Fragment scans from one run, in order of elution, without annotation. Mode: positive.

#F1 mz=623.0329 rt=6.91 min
|m/z|RelativeIntensity %|
|:---|:---|
|623.0320|100|
|540.0062|77|
|558.0170|29|
|477.9889|28|
|475.9933|17|
|393.9713|14|
|455.9872|13|
|415.9723|11|
|541.0087|10|
|413.9756|8|
|331.9557|7|
|289.9444|5|
|351.9617|5|
|457.9834|4|

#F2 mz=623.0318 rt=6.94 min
|m/z|RelativeIntensity %|
|:---|:---|
|623.0328|100|
|540.0066|82|
|477.9891|32|
|558.0162|28|
|475.9946|19|
|393.9711|17|
|455.9876|16|
|413.9778|13|
|415.9725|11|
|541.0083|8|
|331.9529|8|
|351.9605|6|
|289.9442|5|
|353.9547|5|
|478.9913|4|
|559.0171|4|
|457.9843|4|

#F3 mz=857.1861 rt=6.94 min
|m/z|RelativeIntensity %|
|:---|:---|
|857.1848|100|
|355.0729|9|
|299.0627|8|
|223.0650|7|
|356.0713|6|
|357.0680|6|
|359.0281|5|
|429.0918|4|
|225.0593|4|
|224.0665|4|
|358.0638|3|
|371.0975|3|
|431.0850|3|
|373.0863|3|
|855.2257|2|
|361.0311|2|
|372.1076|2|
|297.0774|2|

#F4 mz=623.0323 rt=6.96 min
|m/z|RelativeIntensity %|
|:---|:---|
|623.0323|100|
|540.0065|86|
|558.0164|32|
|477.9891|29|
|475.9937|16|
|393.9716|16|
|455.9879|14|
|415.9740|12|
|413.9779|11|
|541.0106|10|
|331.9548|8|
|351.9604|7|
|289.9441|5|
|287.9475|4|
|457.9837|4|
|559.0189|4|

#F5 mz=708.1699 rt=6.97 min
|m/z|RelativeIntensity %|
|:---|:---|
|708.1671|100|
|357.0681|12|
|356.0716|8|
|358.0703|8|
|224.0655|6|
|361.0263|6|
|225.0488|5|
|301.0652|5|
|167.0559|4|
|362.0281|4|
|430.0928|4|
|431.0813|4|
|299.0618|4|
|267.9992|4|
|374.0979|4|
|432.0977|4|
|359.0641|4|
|360.0312|4|

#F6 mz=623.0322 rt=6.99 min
|m/z|RelativeIntensity %|
|:---|:---|
|623.0319|100|
|540.0065|73|
|477.9893|30|
|558.0184|27|
|475.9922|17|
|393.9718|15|
|455.9870|15|
|541.0106|9|
|415.9721|9|
|413.9779|8|
|331.9549|7|
|351.9610|7|
|289.9428|5|
|457.9843|4|

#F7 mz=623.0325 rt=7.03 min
|m/z|RelativeIntensity %|
|:---|:---|
|623.0320|100|
|540.0056|87|
|558.0172|34|
|477.9895|30|
|475.9925|20|
|393.9719|16|
|455.9882|15|
|413.9781|12|
|415.9740|10|
|331.9547|9|
|541.0095|9|
|351.9593|6|
|353.9557|5|
|478.9874|4|
|289.9446|4|
|457.9864|4|
|559.0219|4|
|395.9661|4|

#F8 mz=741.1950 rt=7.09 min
|m/z|RelativeIntensity %|
|:---|:---|
|299.0629|100|
|359.0288|55|
|167.0559|38|
|239.0953|32|
|300.0630|26|
|355.0705|26|
|149.0453|24|
|415.0368|23|
|225.0437|18|
|360.0312|18|
|301.0597|14|
|344.9769|13|
|429.0887|13|
|281.0518|12|
|285.0091|11|
|361.0264|10|
|341.0193|9|
|416.0369|9|

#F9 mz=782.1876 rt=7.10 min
|m/z|RelativeIntensity %|
|:---|:---|
|782.1867|100|
|357.0691|21|
|355.0710|13|
|356.0734|11|
|361.0257|10|
|300.0636|10|
|301.0591|9|
|358.0678|9|
|299.0609|8|
|124.0881|7|
|223.0659|7|
|373.0985|6|
|359.0307|6|
|431.0912|6|
|224.0640|6|
|372.1010|5|
|371.1018|5|
|607.3851|5|

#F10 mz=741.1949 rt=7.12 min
|m/z|RelativeIntensity %|
|:---|:---|
|299.0625|100|
|359.0294|54|
|167.0562|35|
|239.0960|32|
|149.0451|25|
|415.0383|24|
|225.0430|24|
|300.0638|24|
|355.0703|19|
|360.0302|18|
|301.0595|15|
|344.9754|14|
|281.0511|14|
|429.0895|12|
|361.0287|10|
|285.0102|10|
|416.0378|10|
|356.0722|7|

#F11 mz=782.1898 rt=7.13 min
|m/z|RelativeIntensity %|
|:---|:---|
|782.1880|100|
|357.0690|17|
|355.0697|14|
|356.0703|12|
|358.0685|10|
|299.0634|10|
|301.0599|9|
|223.0648|8|
|361.0265|7|
|300.0627|6|
|372.1029|6|
|359.0292|5|
|373.1009|5|
|360.0291|5|
|224.0649|5|
|431.0857|5|
|285.0109|5|
|359.0661|4|

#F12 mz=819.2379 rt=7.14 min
|m/z|RelativeIntensity %|
|:---|:---|
|355.0705|100|
|359.0290|65|
|299.0630|62|
|356.0707|38|
|371.1021|38|
|429.0876|35|
|223.0641|35|
|357.0692|23|
|167.0558|22|
|225.0439|17|
|360.0284|17|
|300.0625|16|
|430.0905|16|
|285.0099|15|
|372.1042|14|
|415.0362|14|
|149.0444|13|
|239.0964|13|

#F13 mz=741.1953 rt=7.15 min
|m/z|RelativeIntensity %|
|:---|:---|
|299.0626|100|
|359.0289|56|
|167.0563|40|
|239.0955|34|
|300.0631|28|
|415.0372|27|
|149.0452|25|
|225.0437|22|
|360.0298|21|
|355.0703|20|
|344.9773|17|
|281.0516|14|
|301.0603|13|
|285.0106|12|
|361.0280|10|
|416.0378|10|
|429.0893|10|
|73.0485|9|

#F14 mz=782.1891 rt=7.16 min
|m/z|RelativeIntensity %|
|:---|:---|
|782.1885|100|
|357.0684|17|
|355.0717|13|
|356.0722|12|
|299.0632|10|
|358.0686|9|
|301.0602|8|
|361.0269|7|
|373.1001|7|
|300.0654|7|
|360.0318|6|
|223.0643|6|
|224.0647|5|
|124.0873|5|
|359.0298|5|
|359.0667|5|
|362.0265|5|
|225.0603|5|

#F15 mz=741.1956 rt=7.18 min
|m/z|RelativeIntensity %|
|:---|:---|
|299.0624|100|
|359.0294|57|
|167.0559|42|
|239.0957|36|
|149.0453|27|
|300.0634|26|
|415.0369|25|
|225.0437|24|
|355.0712|19|
|360.0299|17|
|344.9774|16|
|281.0525|16|
|301.0602|13|
|285.0102|12|
|429.0904|10|
|361.0272|10|
|416.0374|9|
|221.0849|9|

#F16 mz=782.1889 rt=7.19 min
|m/z|RelativeIntensity %|
|:---|:---|
|782.1891|100|
|357.0691|17|
|356.0715|12|
|355.0705|10|
|358.0685|10|
|299.0626|9|
|361.0270|7|
|301.0613|7|
|223.0639|6|
|373.0994|6|
|300.0637|6|
|360.0301|5|
|359.0287|5|
|225.0606|4|
|359.0642|4|
|285.0105|4|
|287.0072|4|
|431.0883|4|

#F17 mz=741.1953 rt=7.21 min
|m/z|RelativeIntensity %|
|:---|:---|
|299.0622|100|
|359.0287|56|
|167.0561|40|
|239.0954|32|
|149.0453|28|
|300.0630|25|
|225.0436|24|
|415.0375|24|
|355.0701|20|
|360.0292|17|
|281.0511|16|
|344.9766|16|
|301.0603|15|
|361.0271|11|
|285.0105|10|
|429.0890|10|
|416.0385|9|
|73.0479|8|

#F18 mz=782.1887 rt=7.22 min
|m/z|RelativeIntensity %|
|:---|:---|
|782.1890|100|
|357.0687|16|
|356.0716|13|
|355.0696|12|
|358.0685|9|
|299.0635|9|
|301.0607|8|
|361.0268|7|
|300.0642|7|
|223.0636|6|
|360.0303|6|
|373.0985|5|
|359.0282|5|
|285.0096|5|
|372.1034|4|
|359.0666|4|
|431.0898|3|
|287.0080|3|

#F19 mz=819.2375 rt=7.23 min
|m/z|RelativeIntensity %|
|:---|:---|
|355.0706|100|
|299.0618|74|
|359.0301|55|
|371.1021|40|
|356.0716|39|
|429.0893|34|
|223.0646|33|
|357.0701|24|
|167.0564|23|
|285.0107|20|
|300.0642|19|
|360.0283|19|
|430.0897|17|
|225.0457|16|
|415.0396|14|
|239.0958|14|
|372.1019|14|
|361.0285|12|

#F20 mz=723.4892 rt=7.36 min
|m/z|RelativeIntensity %|
|:---|:---|
|685.4344|100|
|551.3292|64|
|607.3929|63|
|495.2666|53|
|663.4540|34|
|686.4412|30|
|608.3945|26|
|664.4573|20|
|552.3303|19|
|496.2717|14|
|609.3975|7|
|553.3326|5|
|687.4518|4|
|439.2019|3|
|665.4642|3|
|721.5953|3|
|497.2744|2|
|721.1809|2|

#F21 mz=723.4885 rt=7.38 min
|m/z|RelativeIntensity %|
|:---|:---|
|685.4354|100|
|551.3306|53|
|607.3918|47|
|663.4554|39|
|495.2658|37|
|686.4378|27|
|552.3320|19|
|608.3932|17|
|664.4589|16|
|496.2681|13|
|687.4490|7|
|439.1999|5|
|609.3997|4|
|721.1899|3|
|665.4705|3|
|440.2115|2|
|553.3339|2|
|703.4492|2|

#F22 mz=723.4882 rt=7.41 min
|m/z|RelativeIntensity %|
|:---|:---|
|685.4355|100|
|607.3913|59|
|551.3279|52|
|495.2662|42|
|663.4546|37|
|686.4384|36|
|608.3981|27|
|552.3324|24|
|496.2679|16|
|664.4542|11|
|439.2039|7|
|609.4009|6|
|665.4671|5|
|687.4396|5|
|497.2725|5|
|553.3385|4|
|666.4679|3|
|721.5907|3|

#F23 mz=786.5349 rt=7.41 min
|m/z|RelativeIntensity %|
|:---|:---|
|124.0872|100|
|607.3908|36|
|551.3306|30|
|663.4527|21|
|495.2636|19|
|552.3318|17|
|608.3939|14|
|125.0922|12|
|664.4588|10|
|783.1893|5|
|665.4536|4|
|439.2083|3|
|496.2707|3|
|609.3943|3|
|122.0953|2|
|123.0944|2|
|666.5210|2|

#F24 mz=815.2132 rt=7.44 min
|m/z|RelativeIntensity %|
|:---|:---|
|355.0704|100|
|299.0628|73|
|239.0952|58|
|356.0708|41|
|167.0555|37|
|285.0108|29|
|359.0305|29|
|225.0429|23|
|300.0620|20|
|415.0366|19|
|357.0703|18|
|281.0518|15|
|221.0845|14|
|149.0445|13|
|301.0632|11|
|286.0116|10|
|416.0380|10|
|240.0946|9|

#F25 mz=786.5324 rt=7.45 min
|m/z|RelativeIntensity %|
|:---|:---|
|124.0876|100|
|663.4548|38|
|607.3927|38|
|551.3287|38|
|608.3937|21|
|495.2644|19|
|664.4575|17|
|552.3337|14|
|496.2675|10|
|125.0915|7|
|497.2720|6|
|122.0967|6|
|439.2046|4|
|553.3350|4|
|609.4098|4|
|554.3373|3|
|665.4719|3|

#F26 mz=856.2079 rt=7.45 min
|m/z|RelativeIntensity %|
|:---|:---|
|856.2073|100|
|357.0689|64|
|355.0702|61|
|356.0705|50|
|358.0687|32|
|299.0625|30|
|373.1009|27|
|300.0635|25|
|371.1017|24|
|223.0651|23|
|301.0597|23|
|431.0852|22|
|359.0303|21|
|360.0319|20|
|361.0266|20|
|285.0106|18|
|372.1034|17|
|359.0626|14|

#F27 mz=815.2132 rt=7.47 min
|m/z|RelativeIntensity %|
|:---|:---|
|355.0703|100|
|299.0617|74|
|239.0956|60|
|356.0706|40|
|359.0285|31|
|167.0556|31|
|225.0438|27|
|149.0457|23|
|357.0678|23|
|285.0114|22|
|300.0648|21|
|415.0359|21|
|221.0848|14|
|240.0946|13|
|429.0899|13|
|373.0816|13|
|281.0493|13|
|301.0586|11|

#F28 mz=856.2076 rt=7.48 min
|m/z|RelativeIntensity %|
|:---|:---|
|856.2075|100|
|357.0688|59|
|356.0713|49|
|355.0717|42|
|361.0266|27|
|373.0995|24|
|299.0635|24|
|358.0690|23|
|300.0633|21|
|359.0282|21|
|223.0632|20|
|301.0601|17|
|360.0296|16|
|371.1023|14|
|372.1024|14|
|431.0888|14|
|374.0999|11|
|285.0091|11|

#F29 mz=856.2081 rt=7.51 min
|m/z|RelativeIntensity %|
|:---|:---|
|856.2074|100|
|357.0686|60|
|355.0708|49|
|356.0712|46|
|299.0631|25|
|223.0639|23|
|358.0699|23|
|373.1007|22|
|361.0274|20|
|300.0641|18|
|359.0303|18|
|372.1020|17|
|301.0589|16|
|431.0876|16|
|285.0106|14|
|371.1024|14|
|360.0317|14|
|374.0970|13|

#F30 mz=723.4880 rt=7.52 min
|m/z|RelativeIntensity %|
|:---|:---|
|685.4360|100|
|551.3289|37|
|607.3922|32|
|686.4395|29|
|495.2669|27|
|663.4553|23|
|608.3933|17|
|552.3324|15|
|664.4561|14|
|496.2687|11|
|687.4385|4|
|439.2089|4|
|609.3972|3|
|553.3296|2|
|665.4575|2|
|703.4519|2|
|721.1793|1|
|666.4604|1|

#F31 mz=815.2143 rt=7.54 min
|m/z|RelativeIntensity %|
|:---|:---|
|355.0705|100|
|299.0624|82|
|239.0958|61|
|359.0300|37|
|356.0704|36|
|167.0560|33|
|415.0375|29|
|149.0452|28|
|285.0097|27|
|225.0435|25|
|357.0692|21|
|300.0633|20|
|221.0849|15|
|301.0598|14|
|344.9775|12|
|240.0980|11|
|281.0527|11|
|418.9957|11|

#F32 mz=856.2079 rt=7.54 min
|m/z|RelativeIntensity %|
|:---|:---|
|856.2070|100|
|357.0688|69|
|355.0707|50|
|356.0712|44|
|299.0636|29|
|358.0691|27|
|373.0989|22|
|301.0606|22|
|361.0268|21|
|223.0638|20|
|359.0294|18|
|300.0627|18|
|431.0880|17|
|371.1023|16|
|360.0293|15|
|372.1018|15|
|285.0100|14|
|374.0978|14|

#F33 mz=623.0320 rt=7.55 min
|m/z|RelativeIntensity %|
|:---|:---|
|623.0320|100|
|540.0061|78|
|477.9880|35|
|558.0159|29|
|475.9953|17|
|455.9890|16|
|413.9778|12|
|415.9703|12|
|393.9707|11|
|541.0043|10|
|351.9622|9|
|331.9525|6|
|457.9817|5|
|395.9639|4|

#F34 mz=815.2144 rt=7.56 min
|m/z|RelativeIntensity %|
|:---|:---|
|355.0700|100|
|299.0624|79|
|239.0952|62|
|356.0714|36|
|167.0558|33|
|359.0283|32|
|225.0434|27|
|285.0108|26|
|415.0383|23|
|300.0630|23|
|357.0684|22|
|149.0449|20|
|240.0967|15|
|281.0506|12|
|301.0595|12|
|221.0845|12|
|418.9957|10|
|344.9753|10|

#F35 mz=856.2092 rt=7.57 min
|m/z|RelativeIntensity %|
|:---|:---|
|856.2074|100|
|357.0688|60|
|355.0698|45|
|356.0709|44|
|299.0633|23|
|358.0689|23|
|361.0275|21|
|373.0989|21|
|223.0645|20|
|359.0289|19|
|301.0613|18|
|300.0630|17|
|372.1035|16|
|371.1028|15|
|431.0876|14|
|360.0297|14|
|285.0102|12|
|287.0076|11|

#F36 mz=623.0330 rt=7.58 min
|m/z|RelativeIntensity %|
|:---|:---|
|623.0324|100|
|540.0047|77|
|477.9886|28|
|558.0183|22|
|393.9697|16|
|455.9837|13|
|475.9943|13|
|541.0091|12|
|413.9779|11|
|331.9575|9|
|415.9728|7|
|351.9626|6|
|289.9414|5|
|457.9830|4|
|373.9650|4|

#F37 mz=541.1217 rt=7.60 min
|m/z|RelativeIntensity %|
|:---|:---|
|541.1215|100|
|301.0623|15|
|497.2801|8|
|282.2804|8|
|299.0620|6|
|361.0288|6|
|300.0656|5|
|346.9787|5|
|302.0577|5|
|167.0572|5|
|149.0449|4|
|282.0493|4|
|239.0991|3|
|417.0343|3|
|283.2799|3|
|539.2788|3|
|284.8247|3|
|345.0020|3|

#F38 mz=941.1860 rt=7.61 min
|m/z|RelativeIntensity %|
|:---|:---|
|855.2065|100|
|856.2057|78|
|857.2079|56|
|858.2052|33|
|859.2017|16|
|860.2059|6|
|355.0760|6|
|196.9910|3|
|107.9674|3|
|429.0793|2|
|102.0931|2|
|299.0672|2|
|430.0868|2|

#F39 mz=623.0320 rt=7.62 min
|m/z|RelativeIntensity %|
|:---|:---|
|623.0320|100|
|540.0062|92|
|477.9893|31|
|558.0187|25|
|455.9875|18|
|475.9954|18|
|415.9731|13|
|393.9699|13|
|331.9569|9|
|413.9787|9|
|457.9793|7|
|541.0109|6|
|351.9633|6|
|353.9531|5|
|289.9456|5|
|478.9880|4|
|411.9854|4|
|204.9717|3|

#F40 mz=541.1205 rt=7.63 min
|m/z|RelativeIntensity %|
|:---|:---|
|541.1213|100|
|301.0634|10|
|300.0649|7|
|282.2812|7|
|149.0451|5|
|283.0499|5|
|299.0652|4|
|417.0386|4|
|302.0581|3|
|283.2820|3|
|497.2727|2|
|303.0555|2|
|346.9724|2|
|437.8636|2|
|148.0662|2|
|322.9192|2|
|498.2774|2|
|168.0556|2|

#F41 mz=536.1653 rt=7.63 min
|m/z|RelativeIntensity %|
|:---|:---|
|299.0613|100|
|282.2835|29|
|167.0550|27|
|300.0646|23|
|149.0450|22|
|344.9749|19|
|281.0511|15|
|415.0365|15|
|239.0976|15|
|301.0598|14|
|359.0297|13|
|363.1711|12|
|416.0336|12|
|307.1109|9|
|168.0567|8|
|345.9817|8|
|223.0636|7|
|147.0670|7|

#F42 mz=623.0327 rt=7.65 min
|m/z|RelativeIntensity %|
|:---|:---|
|623.0316|100|
|540.0054|97|
|558.0140|39|
|477.9906|35|
|393.9720|18|
|455.9878|16|
|475.9940|15|
|415.9748|14|
|413.9771|13|
|541.0094|12|
|331.9531|11|
|353.9568|10|
|351.9615|9|
|457.9803|7|
|289.9458|7|
|333.9485|5|
|269.9400|4|
|309.9521|4|

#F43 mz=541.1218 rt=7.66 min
|m/z|RelativeIntensity %|
|:---|:---|
|541.1216|100|
|301.0601|7|
|300.0624|6|
|299.0649|5|
|167.0549|4|
|302.0628|3|
|346.9726|3|
|282.2841|2|
|497.2805|2|
|150.0481|2|
|149.0443|2|
|417.0266|2|
|225.0582|2|
|168.0574|2|
|147.0651|2|
|240.1092|2|
|361.0322|1|
|418.0373|1|

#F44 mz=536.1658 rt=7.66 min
|m/z|RelativeIntensity %|
|:---|:---|
|299.0623|100|
|167.0572|33|
|300.0636|26|
|149.0457|23|
|344.9773|21|
|282.2793|19|
|415.0376|18|
|301.0604|16|
|239.0941|13|
|281.0504|13|
|359.0277|13|
|417.0340|12|
|225.0484|10|
|416.0435|9|
|363.1726|8|
|168.0553|5|
|346.9762|5|
|307.1100|5|

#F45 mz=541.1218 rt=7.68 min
|m/z|RelativeIntensity %|
|:---|:---|
|541.1211|100|
|301.0602|8|
|299.0632|6|
|346.9725|4|
|167.0558|4|
|302.0606|3|
|149.0425|3|
|300.0637|3|
|151.0412|3|
|417.0413|2|
|283.0464|2|
|347.9749|2|
|107.9672|2|
|169.0534|2|
|497.2804|2|
|361.0269|2|
|239.0917|2|
|282.0515|1|

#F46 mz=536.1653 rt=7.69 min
|m/z|RelativeIntensity %|
|:---|:---|
|299.0619|100|
|167.0559|36|
|149.0456|28|
|300.0621|24|
|415.0372|21|
|281.0517|20|
|344.9780|19|
|239.0952|15|
|359.0287|15|
|301.0616|14|
|416.0384|14|
|282.2797|11|
|363.1747|9|
|223.0640|7|
|147.0657|7|
|345.9801|7|
|417.0338|6|
|346.9737|6|

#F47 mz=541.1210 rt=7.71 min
|m/z|RelativeIntensity %|
|:---|:---|
|541.1213|100|
|301.0609|7|
|299.0625|6|
|167.0549|4|
|300.0618|4|
|346.9748|3|
|149.0452|2|
|302.0592|2|
|169.0534|2|
|282.2782|2|
|283.2861|2|
|284.0355|1|
|151.0425|1|
|282.0486|1|
|497.2762|1|
|347.9731|1|
|239.0957|1|
|283.0525|1|

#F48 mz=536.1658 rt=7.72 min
|m/z|RelativeIntensity %|
|:---|:---|
|299.0623|100|
|167.0559|30|
|300.0644|25|
|149.0459|23|
|415.0351|19|
|344.9770|19|
|359.0301|18|
|301.0610|14|
|281.0514|13|
|239.0974|13|
|225.0432|11|
|416.0374|10|
|417.0367|8|
|223.0628|7|
|345.9742|6|
|282.0532|5|
|503.1093|5|
|168.0577|5|

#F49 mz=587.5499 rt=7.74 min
|m/z|RelativeIntensity %|
|:---|:---|
|587.5464|100|
|474.3139|7|
|579.9272|6|
|565.9155|4|
|558.0103|4|
|318.9222|3|
|530.3644|3|
|531.3817|3|
|585.4893|3|
|196.9912|3|
|585.5365|2|
|323.1459|2|
|530.4018|2|
|580.9285|2|

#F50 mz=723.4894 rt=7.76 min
|m/z|RelativeIntensity %|
|:---|:---|
|685.4357|100|
|686.4385|29|
|551.3300|18|
|607.3925|18|
|495.2662|16|
|663.4526|9|
|608.3972|7|
|664.4678|6|
|552.3320|6|
|496.2685|5|
|439.2032|5|
|687.4428|4|
|665.4527|3|
|609.3887|3|
|721.3948|2|
|553.3297|2|
|703.4475|1|

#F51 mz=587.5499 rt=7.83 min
|m/z|RelativeIntensity %|
|:---|:---|
|587.5490|100|
|474.3153|21|
|530.3734|5|
|565.9150|5|
|585.5383|5|
|418.2541|4|
|579.9268|4|
|355.9318|4|
|580.9346|4|
|475.3215|3|
|563.9144|3|
|307.1093|3|
|566.9083|3|
|355.1471|3|
|318.9201|2|
|529.9117|2|

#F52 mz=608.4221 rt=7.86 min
|m/z|RelativeIntensity %|
|:---|:---|
|608.4194|100|
|132.1012|8|
|605.4225|7|
|118.0851|5|
|223.0957|5|

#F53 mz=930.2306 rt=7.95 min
|m/z|RelativeIntensity %|
|:---|:---|
|355.0704|100|
|357.0692|96|
|356.0718|76|
|299.0626|50|
|373.0988|46|
|930.2274|45|
|359.0298|44|
|361.0276|39|
|431.0887|39|
|371.1019|38|
|358.0676|37|
|372.1036|31|
|223.0645|29|
|301.0617|28|
|360.0296|27|
|430.0895|26|
|300.0631|25|
|429.0910|21|

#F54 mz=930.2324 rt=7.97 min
|m/z|RelativeIntensity %|
|:---|:---|
|357.0686|100|
|355.0709|98|
|356.0710|79|
|930.2271|49|
|299.0634|49|
|371.1011|46|
|359.0293|45|
|358.0703|41|
|361.0276|40|
|372.1022|39|
|373.1011|37|
|431.0863|37|
|360.0287|30|
|223.0651|29|
|301.0594|29|
|300.0625|28|
|430.0901|24|
|429.0892|24|

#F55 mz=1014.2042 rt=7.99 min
|m/z|RelativeIntensity %|
|:---|:---|
|929.2270|100|
|930.2261|82|
|931.2240|74|
|932.2280|34|
|933.2204|11|
|934.2232|6|
|107.9686|5|
|109.0762|2|

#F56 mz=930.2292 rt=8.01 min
|m/z|RelativeIntensity %|
|:---|:---|
|355.0707|100|
|357.0691|83|
|356.0705|70|
|299.0628|44|
|373.0984|42|
|930.2278|42|
|359.0287|40|
|361.0284|36|
|371.1012|35|
|358.0694|33|
|431.0881|32|
|372.1030|28|
|223.0651|25|
|360.0312|25|
|429.0881|24|
|430.0909|24|
|301.0623|22|
|300.0634|22|

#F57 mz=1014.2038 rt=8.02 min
|m/z|RelativeIntensity %|
|:---|:---|
|929.2266|100|
|930.2258|100|
|931.2275|82|
|932.2253|38|
|933.2175|10|
|934.2184|4|
|356.0725|3|

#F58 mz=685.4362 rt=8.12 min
|m/z|RelativeIntensity %|
|:---|:---|
|685.4360|100|

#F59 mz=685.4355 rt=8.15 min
|m/z|RelativeIntensity %|
|:---|:---|
|685.4356|100|

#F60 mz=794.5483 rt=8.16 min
|m/z|RelativeIntensity %|
|:---|:---|
|607.3914|100|
|663.4556|84|
|551.3287|72|
|495.2669|45|
|664.4590|38|
|608.3980|37|
|132.1023|28|
|552.3326|23|
|132.1391|16|
|496.2693|12|
|665.4606|11|
|609.3982|10|
|130.1586|9|
|553.3307|6|
|439.2067|6|
|86.0971|4|
|497.2719|4|
|610.4020|3|

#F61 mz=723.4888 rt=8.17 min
|m/z|RelativeIntensity %|
|:---|:---|
|685.4360|100|
|686.4396|34|
|607.3913|11|
|551.3292|9|
|495.2660|8|
|663.4514|7|
|687.4425|5|
|608.3945|4|
|552.3315|4|
|664.4588|3|
|496.2713|3|
|439.2057|1|

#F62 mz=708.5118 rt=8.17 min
|m/z|RelativeIntensity %|
|:---|:---|
|551.3284|100|
|607.3920|87|
|495.2664|77|
|663.4557|58|
|664.4532|38|
|608.3932|36|
|552.3311|30|
|496.2692|23|
|439.2034|10|
|665.4596|9|
|609.4006|7|
|497.2697|5|
|687.4785|4|
|118.0861|4|
|553.3390|4|
|440.2128|4|
|705.4280|3|
|708.5126|3|

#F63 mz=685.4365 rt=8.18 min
|m/z|RelativeIntensity %|
|:---|:---|
|685.4360|100|

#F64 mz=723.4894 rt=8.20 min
|m/z|RelativeIntensity %|
|:---|:---|
|685.4363|100|
|686.4394|34|
|607.3914|10|
|551.3282|10|
|495.2669|7|
|687.4417|6|
|663.4558|6|
|552.3329|4|
|608.3931|4|
|664.4595|4|
|496.2702|3|
|703.4468|1|
|439.2040|1|

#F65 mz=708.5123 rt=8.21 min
|m/z|RelativeIntensity %|
|:---|:---|
|607.3921|100|
|551.3307|92|
|663.4531|85|
|495.2664|80|
|552.3328|45|
|608.3918|44|
|664.4556|34|
|496.2683|19|
|609.3979|12|
|439.2014|11|
|665.4579|8|
|553.3352|8|
|708.5055|6|
|497.2698|5|
|687.4684|4|
|107.9652|4|
|688.4774|3|
|299.0773|3|

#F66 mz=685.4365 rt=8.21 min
|m/z|RelativeIntensity %|
|:---|:---|
|685.4365|100|

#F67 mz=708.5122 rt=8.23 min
|m/z|RelativeIntensity %|
|:---|:---|
|551.3290|100|
|607.3932|94|
|495.2664|82|
|663.4524|70|
|608.3960|48|
|552.3333|39|
|664.4591|38|
|496.2707|21|
|439.2001|17|
|665.4594|11|
|609.3932|9|
|553.3395|7|
|497.2717|5|
|440.2043|4|
|107.9654|3|
|705.3824|3|
|708.5198|3|
|687.4747|3|

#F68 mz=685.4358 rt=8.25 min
|m/z|RelativeIntensity %|
|:---|:---|
|685.4355|100|

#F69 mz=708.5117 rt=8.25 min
|m/z|RelativeIntensity %|
|:---|:---|
|607.3924|100|
|663.4547|90|
|551.3297|89|
|495.2649|74|
|608.3949|43|
|664.4583|39|
|552.3333|36|
|496.2692|26|
|439.2032|17|
|609.3957|11|
|553.3323|6|
|665.4569|5|
|687.4705|4|
|610.3981|4|
|497.2695|3|
|554.3417|3|
|705.3705|3|
|440.2072|2|

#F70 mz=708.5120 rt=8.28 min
|m/z|RelativeIntensity %|
|:---|:---|
|607.3919|100|
|551.3295|98|
|663.4529|78|
|495.2650|70|
|664.4572|43|
|608.3959|37|
|552.3308|29|
|496.2702|28|
|439.2056|13|
|553.3303|8|
|609.4011|6|
|440.1979|4|
|497.2712|4|
|665.4589|4|
|687.4779|3|
|708.5110|2|
|325.1624|2|
|267.1234|2|

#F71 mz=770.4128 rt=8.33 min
|m/z|RelativeIntensity %|
|:---|:---|
|685.4363|100|
|686.4401|45|
|687.4441|11|
|108.0795|3|
|109.0777|2|
|688.4445|2|
|285.0103|2|
|551.3297|2|
|107.9669|2|
|104.1099|2|
|104.9914|2|
|113.1064|2|
|496.2615|1|
|703.4479|1|
|355.0669|1|
|495.2692|1|
|663.4633|1|
|106.0693|1|

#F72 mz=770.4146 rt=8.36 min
|m/z|RelativeIntensity %|
|:---|:---|
|685.4367|100|
|686.4390|52|
|687.4403|13|
|108.0814|4|
|355.0735|3|
|109.0771|3|
|107.9678|3|
|102.1275|3|
|703.4418|2|
|110.0602|2|
|300.0638|2|
|688.4412|2|
|371.0999|2|
|607.3854|2|
|299.0632|2|
|663.4567|2|
|552.3329|2|
|104.1073|1|

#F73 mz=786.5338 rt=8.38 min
|m/z|RelativeIntensity %|
|:---|:---|
|124.0878|100|
|607.3901|37|
|551.3299|34|
|663.4543|30|
|122.0963|21|
|495.2671|17|
|608.3972|16|
|552.3358|13|
|125.0861|11|
|664.4588|10|
|105.0722|7|
|609.3930|6|
|496.2674|6|
|497.2729|4|
|665.4642|3|
|123.0949|3|
|610.4085|3|
|666.4622|3|

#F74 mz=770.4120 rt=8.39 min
|m/z|RelativeIntensity %|
|:---|:---|
|685.4365|100|
|686.4404|54|
|687.4431|10|
|108.0806|3|
|102.1315|2|
|299.0593|2|
|355.0742|2|
|607.4021|2|
|109.0781|2|
|768.6578|2|
|685.6184|2|
|110.0668|1|
|767.6207|1|
|551.3320|1|
|688.4594|1|
|107.9668|1|
|371.0992|1|
|104.1082|1|

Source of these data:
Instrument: impact HD
Study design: Stability test of a mixture of 33 dietary reference standards analysed by LC-MS/MS in positive mode. Runs include standard mixture samples, blanks, internal standard and QC runs.
This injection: run type: standard
Study: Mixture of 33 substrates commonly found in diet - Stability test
